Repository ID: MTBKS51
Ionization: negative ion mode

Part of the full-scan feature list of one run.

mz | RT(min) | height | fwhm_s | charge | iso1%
216.847 | 16.18 | 1.7e1 | 4 | - | -
743.472 | 16.18 | 1.2e1 | 6 | - | -
409.268 | 16.18 | 4.3e1 | 7 | - | -
725.553 | 16.18 | 1.5e1 | 5 | - | -
1064.499 | 16.18 | 1.1e1 | 4 | - | -
812.386 | 16.19 | 4.8e1 | 3 | - | -
782.400 | 16.19 | 3.2e1 | 5 | - | -
1106.818 | 16.20 | 3.9e1 | 3 | - | -
453.337 | 16.20 | 3.0e1 | 4 | - | -
926.221 | 16.20 | 1.7e1 | 4 | - | -
123.899 | 16.20 | 1.4e1 | 4 | - | -
703.489 | 16.20 | 8.1e0 | 6 | - | -
844.336 | 16.21 | 4.8e1 | 9 | - | -
915.666 | 16.22 | 3.9e1 | 9 | - | -
509.326 | 16.23 | 5.1e1 | 5 | - | -
234.817 | 16.23 | 3.8e1 | 11 | - | -
669.502 | 16.23 | 3.2e1 | 4 | - | -
125.927 | 16.23 | 2.8e1 | 7 | - | -
873.677 | 16.24 | 3.9e1 | 3 | - | -
1026.532 | 16.24 | 3.5e1 | 5 | - | -
783.395 | 16.24 | 2.2e1 | 7 | - | -
218.822 | 16.24 | 2.1e1 | 5 | - | -
737.435 | 16.24 | 1.6e1 | 5 | - | -
812.372 | 16.24 | 4.4e1 | 3 | - | -
699.503 | 16.24 | 4.3e1 | 10 | - | -
1028.546 | 16.24 | 3.1e1 | 3 | - | -
845.349 | 16.24 | 3.0e1 | 5 | - | -
201.853 | 16.24 | 2.6e1 | 10 | - | -
846.325 | 16.25 | 3.9e1 | 7 | - | -
889.676 | 16.25 | 3.0e1 | 7 | - | -
486.278 | 16.25 | 1.4e1 | 6 | - | -
567.419 | 16.25 | 9.9e0 | 6 | - | -
739.428 | 16.26 | 3.8e1 | 5 | - | -
406.270 | 16.26 | 3.4e1 | 29 | - | -
293.177 | 16.26 | 2.5e1 | 6 | - | -
135.892 | 16.26 | 2.0e1 | 7 | - | -
155.866 | 16.26 | 1.7e1 | 13 | - | -
705.493 | 16.27 | 3.2e1 | 6 | - | -
701.505 | 16.27 | 2.2e1 | 4 | - | -
707.500 | 16.27 | 1.2e1 | 7 | - | -
127.872 | 16.27 | 1.0e1 | 4 | - | -
125.925 | 16.28 | 2.9e1 | 5 | - | -
813.378 | 16.28 | 2.6e1 | 5 | - | -
847.329 | 16.28 | 1.9e1 | 4 | - | -
164.836 | 16.29 | 4.5e1 | 41 | - | -
883.645 | 16.29 | 2.0e1 | 5 | - | -
144.920 | 16.29 | 2.7e1 | 4 | - | -
1028.532 | 16.29 | 2.6e1 | 3 | - | -
727.496 | 16.29 | 1.7e1 | 4 | - | -
669.510 | 16.30 | 4.1e1 | 5 | - | -
125.871 | 16.30 | 1.8e1 | 4 | - | -
846.343 | 16.31 | 4.5e1 | 11 | - | -
143.867 | 16.31 | 1.4e1 | 7 | - | -
613.432 | 16.32 | 2.0e1 | 3 | 1 | 52
132.868 | 16.32 | 1.9e1 | 11 | - | -
123.903 | 16.32 | 1.8e1 | 9 | - | -
803.562 | 16.32 | 1.6e1 | 6 | - | -
241.795 | 16.32 | 1.5e1 | 4 | - | -
669.496 | 16.33 | 4.3e1 | 3 | - | -
657.389 | 16.34 | 1.5e1 | 3 | - | -
773.393 | 16.35 | 3.4e1 | 5 | - | -
713.192 | 16.35 | 2.3e1 | 6 | - | -
493.365 | 16.35 | 1.8e1 | 5 | - | -
916.674 | 16.35 | 4.4e1 | 9 | - | -
873.658 | 16.35 | 4.3e1 | 7 | - | -
494.112 | 16.36 | 2.8e1 | 5 | - | -
925.227 | 16.36 | 2.3e1 | 10 | - | -
1107.822 | 16.37 | 3.1e1 | 18 | - | -
135.897 | 16.37 | 1.9e1 | 11 | - | -
483.340 | 16.37 | 1.7e1 | 4 | - | -
114.932 | 16.37 | 1.6e1 | 9 | - | -
223.831 | 16.37 | 1.6e1 | 4 | - | -
151.878 | 16.37 | 1.4e1 | 5 | - | -
199.849 | 16.38 | 5.0e1 | 12 | - | -
453.337 | 16.38 | 4.6e1 | 6 | - | -
727.514 | 16.38 | 3.0e1 | 4 | - | -
134.862 | 16.38 | 2.2e1 | 10 | - | -
923.664 | 16.38 | 2.0e1 | 2 | - | -
1121.844 | 16.38 | 1.5e1 | 4 | - | -
221.839 | 16.39 | 4.6e1 | 12 | - | -
756.505 | 16.39 | 2.1e1 | 3 | - | -
631.486 | 16.39 | 1.2e1 | 5 | - | -
917.662 | 16.40 | 3.1e1 | 5 | - | -
468.318 | 16.40 | 3.0e1 | 5 | - | -
1026.515 | 16.40 | 3.0e1 | 5 | - | -
667.499 | 16.40 | 2.3e1 | 7 | - | -
463.324 | 16.40 | 1.7e1 | 6 | - | -
407.261 | 16.40 | 1.7e1 | 7 | - | -
141.871 | 16.40 | 1.6e1 | 3 | - | -
454.333 | 16.40 | 1.4e1 | 3 | - | -
125.930 | 16.43 | 3.1e1 | 10 | - | -
930.670 | 16.43 | 2.7e1 | 7 | - | -
125.901 | 16.43 | 2.3e1 | 9 | - | -
135.892 | 16.43 | 1.3e1 | 3 | - | -
101.930 | 16.44 | 3.8e1 | 10 | - | -
437.331 | 16.44 | 3.7e1 | 8 | - | -
715.492 | 16.44 | 2.5e1 | 5 | - | -
132.868 | 16.44 | 2.2e1 | 6 | - | -
1005.730 | 16.44 | 1.7e1 | 4 | - | -
1029.531 | 16.44 | 1.6e1 | 5 | 1 | 97
